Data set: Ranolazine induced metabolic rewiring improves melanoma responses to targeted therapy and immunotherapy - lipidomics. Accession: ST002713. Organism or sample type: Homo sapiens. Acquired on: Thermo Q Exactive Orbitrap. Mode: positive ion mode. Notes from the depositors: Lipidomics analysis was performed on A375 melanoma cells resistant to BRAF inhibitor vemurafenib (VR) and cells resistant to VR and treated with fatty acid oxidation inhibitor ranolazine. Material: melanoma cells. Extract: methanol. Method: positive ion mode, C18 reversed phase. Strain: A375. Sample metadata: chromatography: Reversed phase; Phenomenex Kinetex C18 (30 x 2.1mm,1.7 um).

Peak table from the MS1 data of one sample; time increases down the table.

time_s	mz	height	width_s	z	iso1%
286	292.1394	3.1e4	9	-	-
287	277.2853	2.7e5	8	1	14
287	200.0597	1.9e5	4	-	-
287	219.0907	1.7e5	5	-	-
287	203.1131	1.0e5	5	-	-
287	236.2357	5.3e4	5	-	-
287	250.2514	5.0e4	5	-	-
287	250.1289	4.5e4	5	-	-
289	193.1914	3.1e5	7	-	-
289	207.2070	2.0e5	7	-	-
289	365.1059	1.7e5	5	-	-
289	399.1781	1.3e5	5	-	-
289	179.1757	9.2e4	5	-	-
289	230.2482	8.9e4	14	-	-
289	184.0822	8.5e4	8	-	-
289	329.1595	5.8e4	72	-	-
289	283.1175	5.5e4	57	-	-
289	297.1334	5.2e4	66	-	-
289	341.1599	5.2e4	69	-	-
289	133.1357	4.8e4	14	-	-
289	385.1845	3.2e4	7	-	-
289	353.1581	3.0e4	7	-	-
289	397.1845	3.0e4	8	-	-
289	327.2720	2.9e4	5	-	-
290	760.5857	2.1e5	7	1	43
290	786.6009	9.4e4	5	-	-
290	132.1337	8.0e4	10	-	-
290	746.5686	4.8e4	5	-	-
290	758.5697	4.7e4	7	-	-
290	734.5702	3.3e4	8	-	-
